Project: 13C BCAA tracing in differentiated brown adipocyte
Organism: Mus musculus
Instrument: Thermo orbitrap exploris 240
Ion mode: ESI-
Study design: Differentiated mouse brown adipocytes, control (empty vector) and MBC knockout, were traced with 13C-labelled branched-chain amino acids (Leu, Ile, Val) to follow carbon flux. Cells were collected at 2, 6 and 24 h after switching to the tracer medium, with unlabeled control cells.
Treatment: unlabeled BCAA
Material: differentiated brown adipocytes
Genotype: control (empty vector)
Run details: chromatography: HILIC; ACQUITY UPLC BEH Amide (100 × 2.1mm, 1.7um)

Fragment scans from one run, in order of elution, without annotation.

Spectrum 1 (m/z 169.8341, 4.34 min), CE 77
- +++ (>50%): 134.8654
- ++ (10-50%): 132.8680 / 134.0474 / 169.8341
- + (<10%): 88.0407

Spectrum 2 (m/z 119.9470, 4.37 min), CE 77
- +++ (>50%): 61.9884
- + (<10%): 45.9936 / 119.9472

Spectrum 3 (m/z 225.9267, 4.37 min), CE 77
- +++ (>50%): 61.9884
- ++ (10-50%): 225.9269
- + (<10%): 125.8999

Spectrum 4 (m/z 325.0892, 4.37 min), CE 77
- +++ (>50%): 61.9884

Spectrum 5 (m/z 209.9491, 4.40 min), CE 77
- +++ (>50%): 61.9884
- ++ (10-50%): 209.9492
- + (<10%): 78.9591 / 152.9960

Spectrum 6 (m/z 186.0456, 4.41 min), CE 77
- +++ (>50%): 115.0209
- ++ (10-50%): 42.9997
- + (<10%): 71.0139

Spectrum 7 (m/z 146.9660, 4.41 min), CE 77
- +++ (>50%): 61.9884
- + (<10%): 45.9935 / 89.0245

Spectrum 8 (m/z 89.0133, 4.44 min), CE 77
- +++ (>50%): 43.0190
- ++ (10-50%): 41.0033
- + (<10%): 71.0139

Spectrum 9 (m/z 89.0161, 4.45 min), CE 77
- +++ (>50%): 43.0190
- ++ (10-50%): 41.0033
- + (<10%): 71.0139 / 87.0089

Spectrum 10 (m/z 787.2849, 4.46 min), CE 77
- +++ (>50%): 101.9409 / 183.1286 / 213.0642 / 373.6669 / 376.0101 / 486.4138 / 511.5436 / 597.4726 / 607.7786 / 622.7473 / 753.1797

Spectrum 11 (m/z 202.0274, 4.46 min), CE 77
- +++ (>50%): 46.8868 / 50.6783 / 60.1661 / 69.6455 / 74.1383 / 91.0218 / 130.0382 / 142.4341 / 148.7108 / 156.2028

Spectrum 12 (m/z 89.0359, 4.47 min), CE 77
- +++ (>50%): 43.0190
- ++ (10-50%): 41.0033
- + (<10%): 71.0139 / 87.0088

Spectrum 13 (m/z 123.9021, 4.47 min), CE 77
- +++ (>50%): 123.9022
- + (<10%): 51.0035 / 61.9884 / 94.0300 / 108.8463 / 111.9065

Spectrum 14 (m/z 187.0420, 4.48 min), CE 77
- +++ (>50%): 115.0209 / 187.0420
- ++ (10-50%): 42.9997
- + (<10%): 71.0139

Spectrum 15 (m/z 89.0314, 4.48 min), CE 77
- +++ (>50%): 43.0190
- ++ (10-50%): 41.0033
- + (<10%): 71.0139 / 87.0089

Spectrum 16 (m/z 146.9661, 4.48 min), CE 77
- +++ (>50%): 61.9884
- + (<10%): 45.9935 / 89.0245

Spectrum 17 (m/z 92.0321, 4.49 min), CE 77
- +++ (>50%): 92.0321
- + (<10%): 44.0224 / 46.0266 / 65.0147

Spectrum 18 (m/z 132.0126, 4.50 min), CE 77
- +++ (>50%): 132.0126
- + (<10%): 42.0034 / 59.9353 / 65.9124 / 114.0251 / 115.0210

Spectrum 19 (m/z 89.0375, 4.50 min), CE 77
- +++ (>50%): 43.0190
- ++ (10-50%): 41.0033
- + (<10%): 71.0139 / 87.0089

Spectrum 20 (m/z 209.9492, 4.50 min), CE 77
- +++ (>50%): 61.9884
- ++ (10-50%): 152.9960 / 209.9492
- + (<10%): 78.9591

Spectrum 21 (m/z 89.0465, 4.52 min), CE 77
- +++ (>50%): 43.0190
- ++ (10-50%): 41.0033
- + (<10%): 71.0139 / 87.0088

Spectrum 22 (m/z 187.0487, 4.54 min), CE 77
- +++ (>50%): 115.0209
- ++ (10-50%): 42.9997
- + (<10%): 71.0139

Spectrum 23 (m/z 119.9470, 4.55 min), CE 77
- +++ (>50%): 61.9884
- + (<10%): 45.9936 / 79.9575 / 119.9472

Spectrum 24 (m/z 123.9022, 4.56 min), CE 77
- +++ (>50%): 123.9022
- + (<10%): 41.9985 / 56.9752 / 61.9884 / 79.9574 / 94.0300

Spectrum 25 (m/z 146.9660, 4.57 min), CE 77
- +++ (>50%): 61.9884
- + (<10%): 45.9935

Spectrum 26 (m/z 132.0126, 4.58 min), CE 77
- +++ (>50%): 132.0126
- + (<10%): 42.0033 / 42.9997 / 86.0249 / 114.0246 / 115.0209 / 119.1272

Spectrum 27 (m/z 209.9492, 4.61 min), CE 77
- +++ (>50%): 61.9884
- ++ (10-50%): 78.9591 / 152.9957 / 209.9489
- + (<10%): 89.0246 / 135.9807

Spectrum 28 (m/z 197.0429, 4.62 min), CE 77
- +++ (>50%): 61.9884
- ++ (10-50%): 178.9839
- + (<10%): 45.9934 / 54.9183 / 93.9043 / 106.8701 / 126.0566 / 134.8659 / 144.1403 / 144.9391 / 154.9474

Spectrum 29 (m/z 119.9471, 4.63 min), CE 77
- +++ (>50%): 61.9884
- + (<10%): 45.9935 / 79.9575 / 119.9473

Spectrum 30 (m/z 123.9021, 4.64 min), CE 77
- +++ (>50%): 123.9022
- + (<10%): 41.9887 / 41.9987 / 61.9883 / 94.0298

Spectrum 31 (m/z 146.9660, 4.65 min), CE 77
- +++ (>50%): 61.9884
- + (<10%): 45.9935

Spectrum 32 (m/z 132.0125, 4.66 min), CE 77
- +++ (>50%): 132.0126
- + (<10%): 42.9998 / 59.0138 / 66.8958 / 114.0247 / 115.0213

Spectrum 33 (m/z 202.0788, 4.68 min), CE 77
- +++ (>50%): 59.0139
- ++ (10-50%): 61.9884 / 67.9077 / 69.0180 / 98.8539 / 107.9524 / 114.9365 / 151.1459 / 174.9928 / 189.1609

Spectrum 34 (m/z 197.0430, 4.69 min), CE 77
- +++ (>50%): 61.9884
- ++ (10-50%): 178.9837
- + (<10%): 45.9935 / 76.9702 / 84.0453 / 126.0563 / 134.8658

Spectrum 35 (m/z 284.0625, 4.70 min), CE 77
- +++ (>50%): 61.9884
- + (<10%): 59.0139 / 70.9359 / 98.9389

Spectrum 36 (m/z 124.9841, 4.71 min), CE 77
- +++ (>50%): 61.9884
- + (<10%): 41.9986 / 45.9935

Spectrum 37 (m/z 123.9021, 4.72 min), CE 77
- +++ (>50%): 123.9022
- + (<10%): 41.9986 / 61.9884 / 64.9267 / 79.9575

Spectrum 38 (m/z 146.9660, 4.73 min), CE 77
- +++ (>50%): 61.9884
- + (<10%): 45.9935

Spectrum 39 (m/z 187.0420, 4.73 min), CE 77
- +++ (>50%): 187.0420
- ++ (10-50%): 42.9997 / 115.0209
- + (<10%): 61.9883 / 71.0139 / 71.9357 / 75.9755 / 78.9854 / 89.0246 / 137.9407

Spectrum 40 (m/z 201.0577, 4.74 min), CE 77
- +++ (>50%): 115.0209
- ++ (10-50%): 59.0139 / 201.0577
- + (<10%): 61.9884 / 89.0245 / 103.0402 / 116.9287 / 135.9451 / 157.0357

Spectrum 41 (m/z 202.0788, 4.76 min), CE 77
- +++ (>50%): 59.0138
- ++ (10-50%): 61.9884 / 75.9216 / 80.0171 / 114.9365 / 117.0367 / 162.9297
- + (<10%): 47.9606 / 54.9729 / 160.9774

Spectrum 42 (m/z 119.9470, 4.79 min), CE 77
- +++ (>50%): 61.9884
- + (<10%): 45.9935 / 79.9575 / 119.9473

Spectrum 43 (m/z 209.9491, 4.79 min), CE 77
- +++ (>50%): 61.9884
- ++ (10-50%): 78.9591 / 209.9490
- + (<10%): 66.0452 / 86.0507 / 89.9621 / 152.9961

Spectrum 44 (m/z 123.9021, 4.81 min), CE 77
- +++ (>50%): 123.9022
- + (<10%): 41.9985 / 61.9884 / 68.0610

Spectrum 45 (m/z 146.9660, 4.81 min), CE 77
- +++ (>50%): 61.9884
- + (<10%): 45.9935

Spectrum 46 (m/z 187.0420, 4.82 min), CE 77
- +++ (>50%): 115.0209 / 187.0419
- ++ (10-50%): 42.9997
- + (<10%): 71.0139 / 137.9404

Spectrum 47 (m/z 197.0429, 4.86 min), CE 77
- +++ (>50%): 61.9883
- + (<10%): 45.9935 / 76.9701 / 126.0563 / 178.9837

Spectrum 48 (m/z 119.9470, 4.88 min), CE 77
- +++ (>50%): 61.9884
- + (<10%): 79.9575 / 119.9473

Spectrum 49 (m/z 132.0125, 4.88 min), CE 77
- +++ (>50%): 132.0129
- ++ (10-50%): 40.3460 / 42.9359 / 56.1944 / 69.9261 / 74.5962 / 76.6159 / 81.8024 / 98.4886

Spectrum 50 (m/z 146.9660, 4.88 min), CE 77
- +++ (>50%): 61.9884
- + (<10%): 45.9934

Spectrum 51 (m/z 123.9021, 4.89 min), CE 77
- +++ (>50%): 123.9021
- + (<10%): 41.9985 / 45.9566 / 61.9883 / 94.0298
